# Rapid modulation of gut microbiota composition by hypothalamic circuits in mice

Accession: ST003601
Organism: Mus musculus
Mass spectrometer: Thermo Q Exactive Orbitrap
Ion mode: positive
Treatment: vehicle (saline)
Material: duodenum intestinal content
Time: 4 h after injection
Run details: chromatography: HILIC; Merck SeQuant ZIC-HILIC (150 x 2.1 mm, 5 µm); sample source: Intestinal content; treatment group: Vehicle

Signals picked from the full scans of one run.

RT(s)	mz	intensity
1467	135.003	8.8e4
1470	116.071	1.5e6
1470	90.094	4.0e4
1470	230.211	3.6e4
1470	114.074	3.6e4
1474	144.982	1.4e6
1474	115.070	1.1e6
1474	130.159	9.2e5
1474	141.113	4.6e5
1474	83.063	3.4e5
1474	175.954	7.0e4
1474	114.099	6.3e4
1474	227.925	4.3e4
1477	104.071	7.3e5
1477	83.080	1.2e5
1486	83.040	1.4e5
1486	190.979	4.3e4
1490	130.159	8.0e5
1490	83.064	1.1e5
1490	225.207	1.0e5
1493	88.076	8.0e5
1493	110.060	1.0e5
1493	114.034	6.4e4
1503	74.096	1.8e6
1503	144.982	1.4e6
1503	116.071	1.4e6
1503	115.070	1.0e6
1506	114.099	6.0e4
1506	114.074	3.6e4
1512	81.025	4.7e4
1515	74.096	1.8e6
1515	144.982	1.6e6
1515	268.104	9.1e5
1515	130.159	7.9e5
1515	79.990	5.6e5
1515	141.113	4.0e5
1515	60.081	2.9e5
1519	137.046	1.5e6
1528	94.053	4.0e5
1528	81.041	4.9e4
1528	250.972	3.9e4
1528	217.155	3.3e4
1531	76.039	7.9e5
1531	130.159	7.2e5
1531	79.990	5.2e5
1531	126.055	1.7e5
1531	425.337	5.8e4
1531	218.981	4.0e4
1531	267.962	3.4e4
1548	79.990	5.0e5
1548	83.081	1.5e5
1551	104.071	1.0e6
1551	114.034	4.4e4
1554	82.048	7.6e5
1554	83.040	1.7e5
1554	81.025	5.1e4
1554	125.939	3.3e4
1557	83.058	3.8e5
1557	82.053	6.7e4
1564	83.080	1.5e5
1567	94.053	4.2e5
1567	192.944	3.3e5
1567	199.975	2.3e5
1567	277.922	8.0e4
1567	293.896	5.5e4
1567	199.917	4.3e4
1570	88.076	5.9e5
1570	96.064	3.8e5
1570	81.042	1.2e5
1570	110.060	7.7e4
1570	257.934	3.8e4
1574	60.081	3.3e5
1577	74.096	1.3e6
1577	79.990	5.8e5
1583	94.053	4.1e5
1586	79.990	4.9e5
1586	82.053	7.3e4
1593	241.002	1.2e5
1599	74.060	5.0e5
1609	79.990	5.0e5
1609	83.058	4.7e5
1609	60.081	3.2e5
1609	250.903	6.3e4
1609	114.072	5.2e4
1609	149.071	3.4e4
1612	96.064	4.1e5
1612	208.918	1.5e5
1615	82.053	7.8e4
1619	107.967	1.7e6
1619	108.068	5.4e5
1619	94.053	5.0e5
1619	165.925	2.1e5
1619	167.922	6.9e4
1622	181.899	7.3e4
1622	191.962	3.6e4
1625	83.042	7.4e4
1625	223.884	3.4e4
1631	223.988	1.2e5
1631	240.943	4.8e4
1631	266.877	4.0e4
1635	130.159	6.2e5
1635	108.068	5.1e5
1635	67.042	3.8e5
1638	114.072	4.5e4
1638	134.045	3.7e4
1641	84.081	8.5e5
1641	79.029	4.7e5
1644	81.026	4.2e4
1647	82.048	8.5e5
1647	174.953	6.1e4
1647	217.979	3.3e4
1651	116.071	1.5e6
1651	60.081	3.7e5
1651	83.040	2.9e5
1651	230.915	2.1e5
1651	503.501	3.9e4
1654	104.071	7.9e5
1663	84.044	7.4e4
1663	249.844	4.7e4
1663	308.091	4.0e4
1667	130.086	1.4e6
1667	107.967	1.2e6
1667	82.048	8.5e5
1667	79.990	4.7e5
1667	67.042	4.3e5
1667	66.034	2.4e5
1667	81.042	1.4e5
1667	215.979	7.9e4
1670	84.081	1.7e6
1670	76.039	6.0e5
1670	213.983	2.5e5
1670	114.062	1.2e5
1670	95.057	6.6e4
1670	438.321	4.3e4
1673	82.048	8.2e5
1673	148.993	6.1e5
1673	108.068	6.0e5
1673	84.044	8.4e4
1673	227.956	7.2e4
1673	81.025	6.4e4
1673	114.033	4.4e4
1673	441.340	4.2e4
1676	104.071	8.3e5
1676	88.076	4.7e5
1676	172.956	2.1e5
1676	232.911	9.2e4
1676	110.060	6.2e4
1676	189.888	5.4e4
1676	141.048	3.3e4
1680	116.071	1.6e6
1680	74.096	1.0e6
1680	60.081	3.9e5
1680	211.952	4.0e4
1683	108.068	5.9e5
1683	96.064	4.7e5
1686	144.982	1.8e6
1686	146.980	8.4e5
1686	130.159	7.5e5
1686	94.053	5.4e5
1686	83.081	2.1e5
1686	110.020	2.1e5
1686	82.053	8.5e4
1686	247.847	6.8e4
1686	220.977	4.3e4
1692	84.044	1.1e5
1696	60.045	5.7e5
1696	83.081	2.8e5
1696	81.064	6.6e4
1696	158.154	3.9e4
1699	79.029	6.1e5
1699	74.060	3.7e5
1705	60.081	3.6e5
1705	114.071	8.5e4
1705	114.073	4.3e4
1708	83.040	3.1e5
1712	60.045	6.5e5
1712	108.068	6.3e5
1712	88.076	5.2e5
1712	225.959	1.0e5
1712	198.907	5.4e4
1712	214.118	3.7e4
1712	330.279	3.5e4
1712	166.072	3.4e4
1715	82.048	8.7e5
1715	130.159	7.0e5
1715	94.053	5.2e5
1715	96.064	4.6e5
1715	186.930	1.2e5
1715	84.044	1.2e5
1715	81.041	1.0e5
1715	502.498	8.4e4
1715	196.910	7.5e4
1715	280.263	6.8e4
1715	400.320	6.4e4
1715	409.313	4.6e4
1715	154.086	3.3e4
1718	83.080	2.6e5
1718	82.053	8.9e4
1718	230.186	3.6e4
1718	390.300	3.2e4
1721	108.068	6.6e5
1721	130.050	2.9e5
1721	184.933	1.9e5
1721	331.283	3.9e4
1721	83.073	3.6e4
1724	130.086	1.9e6
1724	83.040	3.8e5
1724	194.048	3.8e4
1728	74.096	9.3e5
1728	79.990	4.5e5
1728	60.081	3.8e5
1731	105.042	1.6e6
1731	84.057	1.0e6
1731	114.062	1.2e5
1731	164.967	4.6e4
1734	102.091	1.0e6
1734	137.046	9.7e5
1734	88.039	6.6e5
1734	154.061	4.8e4
1734	85.077	3.2e4
1734	198.124	3.2e4
1737	72.081	7.1e5
1737	61.040	5.9e5
1740	81.042	9.5e4
1747	313.273	3.3e4
1750	67.042	3.8e5
1750	61.029	1.0e5
1750	127.050	6.1e4
1753	102.091	1.0e6
1753	108.068	5.8e5
1753	786.600	8.4e4
1753	167.056	3.8e4
1756	759.571	5.0e4
1760	105.042	1.2e6
1760	130.159	6.8e5
1760	79.990	4.5e5
1760	67.042	3.9e5
1760	84.044	1.5e5
1760	369.351	7.6e4
1760	256.263	6.0e4
1760	85.061	5.9e4
1760	782.567	4.1e4
1760	83.073	3.7e4
1763	61.040	6.1e5
1763	108.057	1.3e5
1763	113.034	6.4e4
1763	355.283	6.4e4
1763	142.061	3.4e4
1766	72.081	8.1e5
1766	60.045	8.1e5
1766	96.064	4.3e5
1766	83.080	3.6e5
1766	74.060	3.3e5
1766	114.062	8.8e4
1766	95.057	6.0e4
1766	180.088	3.7e4
1769	116.071	1.7e6
1769	74.096	8.4e5
1769	76.039	5.4e5
1769	88.076	5.4e5
1769	210.124	3.5e4
1772	83.065	2.3e5
1776	60.045	5.3e5
1779	88.076	4.9e5
1785	79.990	4.1e5
1788	130.159	6.7e5
1788	96.064	4.3e5
1788	83.080	2.0e5
1788	95.063	5.3e4
1795	114.072	3.2e4
1801	81.026	3.4e4
1805	105.042	9.2e5
1805	72.081	7.4e5
1805	83.080	2.1e5
1811	88.076	6.2e5
1814	108.068	6.4e5
1814	79.990	4.4e5
1814	83.040	1.9e5
1814	66.034	1.7e5
1814	83.080	9.0e4
1814	81.049	3.7e4
1817	74.096	1.0e6
1817	74.060	3.0e5
1817	95.063	5.7e4
1817	81.025	5.6e4
1821	130.159	8.0e5
1824	60.081	3.7e5
1827	83.040	1.6e5
1830	61.040	3.5e5
1830	82.053	8.6e4
1834	81.042	9.2e4
1834	114.062	7.4e4
1840	74.060	3.0e5
1840	114.063	8.4e4
1840	114.073	3.6e4
1843	116.071	1.8e6
1843	98.060	2.7e5
1843	152.070	8.2e4
1846	137.046	8.1e5
1846	79.990	4.8e5
1846	94.053	4.5e5
1846	60.081	4.0e5
1856	130.159	8.4e5
1863	84.081	1.4e6
1863	72.081	8.9e5
1863	108.068	6.1e5
1863	94.053	4.5e5
1863	83.040	1.6e5
1863	83.081	1.5e5
1866	79.990	4.4e5
1869	81.049	4.6e4
1872	83.059	1.0e6
1872	758.569	1.2e5
1872	782.568	4.5e4
1876	108.068	5.9e5
1876	82.053	7.6e4
1876	123.100	3.5e4
1879	88.039	9.8e5
1895	105.042	1.1e6
1895	96.064	4.1e5
1898	108.068	5.5e5
1901	88.076	5.4e5
1901	60.081	3.8e5
1901	154.061	4.1e4
1905	116.071	1.7e6
1905	72.081	8.9e5
1905	137.046	7.2e5
1905	79.029	5.1e5
1905	76.039	4.4e5
1908	84.081	1.4e6
1908	79.990	4.9e5
1924	88.076	5.0e5
1924	79.990	4.7e5
1924	96.064	4.0e5
1924	74.060	2.6e5
1924	108.057	9.8e4
1924	114.062	7.0e4
1927	76.039	4.0e5
1931	82.053	9.2e4
1934	94.053	4.0e5
1934	66.034	1.7e5
1934	83.065	6.6e4
1937	116.071	1.6e6
1937	82.048	6.9e5
1950	79.990	4.5e5
1950	60.081	3.8e5
1950	82.053	7.8e4
1953	94.053	4.4e5
1956	74.060	2.7e5
1956	83.081	1.3e5
1972	108.068	5.8e5
